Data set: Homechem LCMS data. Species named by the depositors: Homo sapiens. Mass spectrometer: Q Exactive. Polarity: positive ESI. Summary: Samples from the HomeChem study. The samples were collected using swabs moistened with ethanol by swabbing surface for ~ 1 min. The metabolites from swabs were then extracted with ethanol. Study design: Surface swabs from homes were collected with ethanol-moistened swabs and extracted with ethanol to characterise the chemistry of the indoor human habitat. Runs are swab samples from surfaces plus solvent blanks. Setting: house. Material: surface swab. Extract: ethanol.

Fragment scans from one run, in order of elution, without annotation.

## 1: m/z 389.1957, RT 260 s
- 77.008(21%)
- 82.014(13%)
- 100.024(22%)
- 118.035(20%)
- 156.927(9%)
- 156.965(13%)
- 174.975(16%)
- 179.981(37%)
- 197.991(54%)
- 216.002(17%)
- 325.153(10%)
- 343.163(100%)
- 366.179(25%)
- 384.189(9%)

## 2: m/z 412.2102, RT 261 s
- 77.008(15%)
- 82.014(5%)
- 95.019(4%)
- 100.024(13%)
- 121.958(4%)
- 156.965(9%)
- 174.975(13%)
- 179.981(27%)
- 197.991(22%)
- 325.152(8%)
- 343.163(100%)
- 348.168(5%)
- 366.179(31%)

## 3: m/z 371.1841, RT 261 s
- 77.008(32%)
- 82.014(12%)
- 95.019(11%)
- 100.024(35%)
- 118.035(8%)
- 156.965(15%)
- 174.975(21%)
- 179.981(41%)
- 197.991(36%)
- 325.152(10%)
- 343.163(100%)
- 366.179(12%)

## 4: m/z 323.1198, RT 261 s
- 136.921(19%)
- 153.091(5%)
- 154.932(49%)
- 172.942(100%)
- 190.953(68%)
- 237.971(6%)
- 243.163(4%)
- 261.173(3%)
- 323.120(11%)

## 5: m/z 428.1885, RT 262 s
- 136.921(27%)
- 154.932(59%)
- 172.942(95%)
- 190.953(47%)
- 323.119(30%)
- 341.130(100%)
- 359.140(10%)
- 364.145(4%)

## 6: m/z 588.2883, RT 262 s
- 85.101(9%)
- 136.921(10%)
- 154.932(37%)
- 171.958(6%)
- 172.942(100%)
- 189.970(5%)
- 190.953(85%)
- 195.959(4%)
- 208.964(4%)
- 323.119(29%)
- 341.130(89%)
- 359.140(13%)
- 491.307(3%)

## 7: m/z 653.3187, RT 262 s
- 97.958(10%)
- 121.958(9%)
- 136.921(14%)
- 154.932(49%)
- 172.942(96%)
- 190.953(52%)
- 195.926(10%)
- 195.958(53%)
- 213.969(27%)
- 323.120(31%)
- 341.130(100%)
- 359.139(11%)
- 364.146(4%)
- 491.308(5%)

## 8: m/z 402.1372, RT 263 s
- 89.951(5%)
- 107.961(11%)
- 112.967(100%)
- 130.977(18%)
- 210.934(27%)
- 228.128(4%)
- 228.944(5%)
- 240.128(14%)
- 256.123(3%)
- 258.138(36%)
- 276.149(17%)
- 338.095(12%)
- 356.105(24%)
- 374.115(8%)

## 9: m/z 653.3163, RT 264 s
- 85.101(4%)
- 97.957(7%)
- 121.958(6%)
- 136.921(10%)
- 154.932(42%)
- 172.942(89%)
- 190.953(52%)
- 195.925(10%)
- 195.958(42%)
- 213.969(26%)
- 219.925(5%)
- 323.119(40%)
- 341.130(100%)
- 359.141(12%)

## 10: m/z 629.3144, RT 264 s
- 85.101(11%)
- 136.921(8%)
- 154.932(23%)
- 171.958(6%)
- 172.942(77%)
- 189.969(4%)
- 190.953(68%)
- 305.107(4%)
- 323.119(33%)
- 341.130(100%)
- 359.141(14%)
- 364.145(4%)
- 491.307(8%)

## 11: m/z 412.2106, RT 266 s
- 77.008(17%)
- 82.014(7%)
- 95.019(6%)
- 100.024(16%)
- 118.035(4%)
- 121.958(4%)
- 156.965(12%)
- 174.975(15%)
- 179.981(32%)
- 197.991(26%)
- 325.152(9%)
- 343.163(100%)
- 348.168(5%)
- 366.179(27%)

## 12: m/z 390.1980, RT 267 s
- 77.008(17%)
- 78.009(10%)
- 100.024(15%)
- 118.035(13%)
- 174.975(14%)
- 179.981(22%)
- 180.982(21%)
- 197.991(29%)
- 198.992(33%)
- 217.002(11%)
- 326.152(11%)
- 343.164(19%)
- 344.165(100%)
- 367.181(25%)

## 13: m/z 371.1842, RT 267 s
- 77.008(28%)
- 82.014(12%)
- 95.019(9%)
- 100.024(29%)
- 118.035(7%)
- 156.965(14%)
- 174.975(19%)
- 179.981(40%)
- 197.991(33%)
- 325.152(9%)
- 343.163(100%)
- 366.179(12%)

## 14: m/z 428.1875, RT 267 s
- 136.921(9%)
- 154.932(24%)
- 172.942(53%)
- 190.953(34%)
- 323.119(28%)
- 341.130(100%)
- 359.141(10%)
- 364.145(5%)

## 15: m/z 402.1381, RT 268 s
- 89.951(4%)
- 107.961(12%)
- 112.967(100%)
- 130.977(21%)
- 210.117(3%)
- 210.934(34%)
- 228.128(3%)
- 228.944(6%)
- 240.128(17%)
- 258.138(38%)
- 276.149(15%)
- 338.095(16%)
- 356.105(33%)
- 374.116(12%)

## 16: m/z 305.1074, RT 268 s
- 136.921(9%)
- 154.932(29%)
- 172.942(100%)
- 190.953(86%)
- 208.963(4%)
- 261.173(3%)

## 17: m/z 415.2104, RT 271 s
- 77.008(5%)
- 101.008(4%)
- 119.019(7%)
- 182.980(11%)
- 245.196(4%)
- 261.190(16%)
- 263.206(21%)
- 271.211(11%)
- 289.222(76%)
- 351.168(20%)
- 369.179(100%)
- 392.194(3%)

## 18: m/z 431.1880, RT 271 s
- 243.163(22%)
- 261.173(16%)
- 269.178(5%)
- 285.173(5%)
- 287.189(83%)
- 305.199(7%)
- 349.135(47%)
- 367.145(100%)
- 385.156(10%)
- 390.161(4%)

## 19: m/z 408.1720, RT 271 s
- 98.975(3%)
- 241.147(5%)
- 243.163(37%)
- 259.158(5%)
- 261.173(30%)
- 269.178(8%)
- 285.173(6%)
- 287.189(100%)
- 305.199(10%)
- 349.135(39%)
- 367.146(82%)
- 385.156(8%)

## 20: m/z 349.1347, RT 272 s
- 98.975(5%)
- 241.147(15%)
- 243.163(61%)
- 259.158(10%)
- 261.173(39%)
- 269.178(8%)
- 285.173(6%)
- 287.189(100%)
- 305.199(8%)
- 349.135(21%)

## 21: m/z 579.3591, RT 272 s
- 98.975(4%)
- 241.147(4%)
- 243.163(30%)
- 259.158(3%)
- 261.173(23%)
- 269.178(8%)
- 285.173(7%)
- 287.189(100%)
- 305.199(8%)
- 349.135(37%)
- 367.145(74%)
- 385.156(7%)
- 579.359(15%)

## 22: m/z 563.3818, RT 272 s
- 77.008(12%)
- 200.991(3%)
- 243.180(5%)
- 245.196(5%)
- 261.191(27%)
- 263.206(35%)
- 271.211(13%)
- 289.222(100%)
- 369.179(13%)
- 483.425(31%)
- 501.435(25%)
- 563.381(49%)

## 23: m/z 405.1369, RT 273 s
- 200.096(4%)
- 210.117(6%)
- 228.128(6%)
- 240.128(4%)
- 256.123(5%)
- 258.138(19%)
- 276.149(9%)
- 282.139(3%)
- 284.154(9%)
- 302.164(100%)
- 320.175(5%)
- 364.109(6%)
- 382.120(11%)

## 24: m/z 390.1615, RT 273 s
- 98.975(5%)
- 241.147(7%)
- 243.163(45%)
- 259.158(6%)
- 261.173(30%)
- 269.178(8%)
- 285.173(6%)
- 287.189(100%)
- 305.199(8%)
- 349.135(34%)
- 367.145(71%)
- 385.156(7%)

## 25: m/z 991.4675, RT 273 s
- 389.117(11%)
- 407.126(100%)
- 425.136(91%)
- 505.094(14%)
- 513.365(9%)
- 539.381(65%)
- 557.391(36%)
- 619.340(8%)
- 699.287(8%)
- 751.594(35%)
- 769.600(12%)
- 831.551(98%)
- 911.508(53%)
- 991.467(15%)

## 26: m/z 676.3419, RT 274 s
- 243.163(9%)
- 261.173(8%)
- 269.178(5%)
- 285.173(5%)
- 287.189(77%)
- 305.199(9%)
- 349.135(42%)
- 367.145(100%)
- 385.156(12%)
- 579.359(68%)

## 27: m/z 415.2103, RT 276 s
- 77.008(5%)
- 101.008(3%)
- 119.019(6%)
- 182.980(10%)
- 261.191(12%)
- 263.206(18%)
- 271.211(9%)
- 289.222(67%)
- 351.168(18%)
- 369.179(100%)
- 392.195(4%)

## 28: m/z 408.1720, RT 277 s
- 210.117(6%)
- 243.163(41%)
- 258.138(16%)
- 261.173(29%)
- 269.177(7%)
- 276.148(7%)
- 287.189(100%)
- 302.164(23%)
- 305.199(10%)
- 328.180(18%)
- 346.190(23%)
- 349.135(33%)
- 367.146(71%)
- 385.156(7%)

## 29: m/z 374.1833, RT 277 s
- 77.008(12%)
- 101.008(5%)
- 119.019(10%)
- 182.980(14%)
- 243.180(6%)
- 245.196(5%)
- 261.190(27%)
- 263.206(31%)
- 271.211(14%)
- 289.222(94%)
- 351.168(20%)
- 369.178(100%)

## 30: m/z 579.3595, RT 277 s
- 241.147(5%)
- 243.163(28%)
- 261.173(25%)
- 269.178(7%)
- 285.172(5%)
- 287.189(100%)
- 305.199(10%)
- 313.204(6%)
- 331.215(18%)
- 349.135(32%)
- 367.145(76%)
- 385.155(10%)
- 411.172(23%)
- 579.359(32%)

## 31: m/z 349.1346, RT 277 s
- 89.060(4%)
- 98.975(4%)
- 241.147(14%)
- 243.163(56%)
- 259.158(12%)
- 261.173(44%)
- 269.178(7%)
- 285.173(6%)
- 287.189(100%)
- 305.199(9%)
- 349.135(20%)

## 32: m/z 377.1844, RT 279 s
- 77.008(36%)
- 119.019(15%)
- 147.050(26%)
- 227.007(41%)
- 243.180(15%)
- 261.191(67%)
- 263.206(68%)
- 271.211(17%)
- 285.191(22%)
- 289.222(100%)
- 297.240(21%)
- 315.237(71%)
- 333.248(28%)
- 377.183(21%)

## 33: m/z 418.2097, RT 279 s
- 77.008(5%)
- 147.050(5%)
- 227.007(16%)
- 245.017(4%)
- 261.191(14%)
- 263.206(18%)
- 271.211(5%)
- 285.191(8%)
- 289.222(37%)
- 315.237(36%)
- 333.248(16%)
- 377.183(12%)
- 395.194(100%)
- 413.205(7%)

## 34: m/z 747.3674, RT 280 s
- 243.163(7%)
- 261.173(6%)
- 287.189(19%)
- 311.188(4%)
- 313.204(15%)
- 331.215(45%)
- 393.161(100%)
- 411.172(42%)
- 434.187(3%)
- 667.411(60%)

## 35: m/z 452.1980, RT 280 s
- 98.975(3%)
- 243.163(27%)
- 261.173(26%)
- 287.189(48%)
- 305.199(4%)
- 311.189(4%)
- 313.204(18%)
- 331.215(68%)
- 393.161(100%)
- 411.172(44%)

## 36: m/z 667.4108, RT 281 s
- 243.163(14%)
- 261.173(11%)
- 287.189(30%)
- 311.189(4%)
- 313.204(18%)
- 331.215(59%)
- 393.161(100%)
- 411.172(40%)
- 434.187(3%)
- 667.411(30%)

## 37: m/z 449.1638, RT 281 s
- 131.961(5%)
- 200.097(5%)
- 210.117(6%)
- 228.128(5%)
- 240.128(5%)
- 256.123(6%)
- 258.138(29%)
- 276.149(12%)
- 287.189(5%)
- 302.164(58%)
- 328.180(62%)
- 346.191(100%)
- 408.136(40%)
- 426.149(9%)

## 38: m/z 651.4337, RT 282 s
- 77.008(3%)
- 227.007(9%)
- 261.191(5%)
- 263.206(7%)
- 285.191(5%)
- 289.222(26%)
- 315.237(27%)
- 333.248(12%)
- 377.183(15%)
- 395.194(100%)
- 413.206(8%)
- 571.482(7%)
- 651.434(25%)

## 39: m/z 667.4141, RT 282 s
- 243.163(20%)
- 261.173(19%)
- 287.189(44%)
- 305.199(4%)
- 313.204(19%)
- 331.215(71%)
- 357.231(18%)
- 375.242(14%)
- 393.161(100%)
- 411.172(52%)
- 434.187(4%)
- 437.187(25%)
- 455.198(21%)
- 667.411(87%)

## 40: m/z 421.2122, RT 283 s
- 77.008(8%)
- 147.050(4%)
- 191.076(9%)
- 253.022(6%)
- 261.191(19%)
- 263.206(21%)
- 271.211(6%)
- 289.222(44%)
- 315.237(24%)
- 333.248(13%)
- 341.266(100%)
- 357.248(4%)
- 359.264(52%)
- 421.210(65%)

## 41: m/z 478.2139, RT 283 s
- 241.147(3%)
- 243.163(23%)
- 261.173(15%)
- 287.189(36%)
- 313.204(9%)
- 331.215(26%)
- 355.215(4%)
- 357.231(29%)
- 375.241(18%)
- 437.187(100%)
- 455.198(4%)

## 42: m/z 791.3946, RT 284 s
- 243.163(8%)
- 261.173(9%)
- 287.189(23%)
- 313.205(14%)
- 331.215(52%)
- 357.231(19%)
- 375.241(12%)
- 393.161(65%)
- 411.172(30%)
- 437.187(100%)
- 455.198(7%)
- 711.437(68%)

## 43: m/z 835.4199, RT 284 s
- 261.173(3%)
- 287.189(10%)
- 313.204(3%)
- 331.215(10%)
- 357.231(16%)
- 375.241(11%)
- 437.187(100%)
- 455.198(6%)
- 755.464(3%)

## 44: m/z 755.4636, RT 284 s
- 243.163(5%)
- 261.173(4%)
- 287.189(12%)
- 313.204(4%)
- 331.215(12%)
- 357.231(18%)
- 375.241(12%)
- 437.187(100%)
- 455.198(4%)

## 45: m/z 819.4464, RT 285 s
- 191.075(3%)
- 253.022(6%)
- 261.191(5%)
- 263.206(6%)
- 271.209(3%)
- 289.223(24%)
- 315.237(17%)
- 333.249(9%)
- 341.264(31%)
- 357.243(3%)
- 359.263(42%)
- 421.210(100%)
- 439.219(23%)

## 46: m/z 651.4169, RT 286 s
- 243.163(17%)
- 261.173(14%)
- 287.189(27%)
- 313.204(9%)
- 331.215(27%)
- 357.231(36%)
- 375.241(25%)
- 437.187(3%)
- 455.198(89%)
- 651.417(100%)

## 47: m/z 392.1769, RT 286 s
- 97.991(9%)
- 116.002(9%)
- 134.012(4%)
- 136.921(27%)
- 154.932(63%)
- 172.942(100%)
- 190.953(39%)
- 195.959(5%)
- 213.969(9%)
- 231.979(5%)
- 271.194(4%)
- 351.151(33%)
- 369.161(65%)
- 387.172(5%)

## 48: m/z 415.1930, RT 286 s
- 136.921(42%)
- 154.932(86%)
- 172.942(100%)
- 190.953(39%)
- 271.194(5%)
- 333.138(4%)
- 351.151(39%)
- 369.161(82%)
- 387.171(6%)

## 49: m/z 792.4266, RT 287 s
- 287.188(7%)
- 331.215(11%)
- 357.230(9%)
- 375.242(8%)
- 401.257(27%)
- 419.267(6%)
- 481.214(100%)
- 482.216(5%)
- 695.444(8%)

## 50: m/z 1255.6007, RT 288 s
- 233.069(4%)
- 243.163(8%)
- 261.173(8%)
- 287.189(15%)
- 313.204(4%)
- 331.215(15%)
- 357.231(15%)
- 375.242(12%)
- 399.241(3%)
- 401.257(39%)
- 419.268(7%)
- 481.213(100%)

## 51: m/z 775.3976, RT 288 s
- 207.054(4%)
- 233.069(4%)
- 243.163(6%)
- 261.172(6%)
- 287.189(17%)
- 313.204(5%)
- 331.215(18%)
- 357.231(13%)
- 375.242(11%)
- 401.257(35%)
- 419.266(5%)
- 481.213(100%)
- 499.222(5%)
- 695.442(13%)

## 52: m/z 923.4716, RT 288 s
- 243.162(4%)
- 261.173(4%)
- 287.189(11%)
- 313.204(4%)
- 331.215(15%)
- 357.231(11%)
- 375.241(9%)
- 401.257(28%)
- 419.267(6%)
- 481.213(100%)

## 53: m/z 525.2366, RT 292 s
- 163.027(8%)
- 189.043(7%)
- 207.054(12%)
- 233.069(16%)
- 243.163(10%)
- 251.080(8%)
- 261.173(7%)
- 287.189(15%)
- 331.215(15%)
- 357.231(12%)
- 375.241(8%)
- 401.257(23%)
- 445.283(39%)
- 525.239(100%)

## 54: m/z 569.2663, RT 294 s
- 163.028(12%)
- 189.043(10%)
- 207.054(23%)
- 233.069(33%)
- 251.080(16%)
- 277.095(13%)
- 287.189(8%)
- 331.215(10%)
- 357.231(8%)
- 375.241(6%)
- 401.257(15%)
- 445.283(20%)
- 489.309(51%)
- 569.266(100%)

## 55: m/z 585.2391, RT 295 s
- 179.000(3%)
- 205.015(6%)
- 249.042(8%)
- 275.057(4%)
- 373.203(7%)
- 417.229(10%)
- 461.255(20%)
- 505.281(100%)
- 585.237(4%)

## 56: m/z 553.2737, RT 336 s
- 163.028(9%)
- 189.043(6%)
- 207.054(14%)
- 233.069(18%)
- 251.080(10%)
- 271.194(13%)
- 289.204(7%)
- 315.220(17%)
- 359.246(15%)
- 385.262(12%)
- 403.272(8%)
- 429.288(22%)
- 473.315(45%)
- 553.271(100%)

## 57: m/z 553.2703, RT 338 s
- 163.028(9%)
- 189.043(6%)
- 207.054(18%)
- 233.069(19%)
- 251.080(11%)
- 271.194(18%)
- 315.220(17%)
- 341.235(7%)
- 359.246(16%)
- 385.262(14%)
- 403.273(9%)
- 429.288(24%)
- 473.315(43%)
- 553.271(100%)

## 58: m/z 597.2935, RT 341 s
- 163.028(9%)
- 189.043(9%)
- 207.054(19%)
- 233.069(23%)
- 251.080(14%)
- 271.194(5%)
- 277.095(9%)
- 315.220(7%)
- 359.246(6%)
- 385.262(6%)
- 429.288(13%)
- 473.314(14%)
- 517.341(39%)
- 597.297(100%)

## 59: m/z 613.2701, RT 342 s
- 179.000(4%)
- 205.015(7%)
- 249.042(8%)
- 401.234(6%)
- 445.260(11%)
- 489.287(19%)
- 533.313(100%)
- 613.273(4%)

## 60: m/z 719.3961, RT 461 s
- 89.060(1%)
- 142.938(1%)
- 151.034(1%)
- 239.086(1%)
- 265.103(1%)
- 419.311(1%)
- 555.423(1%)
- 599.448(16%)
- 719.398(100%)

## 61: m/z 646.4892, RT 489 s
- 81.070(6%)
- 83.085(14%)
- 93.070(4%)
- 95.085(7%)
- 125.097(7%)
- 168.913(5%)
- 175.097(8%)
- 186.868(5%)
- 234.995(5%)
- 313.273(16%)
- 355.211(9%)
- 452.064(5%)
- 611.450(18%)
- 646.493(100%)
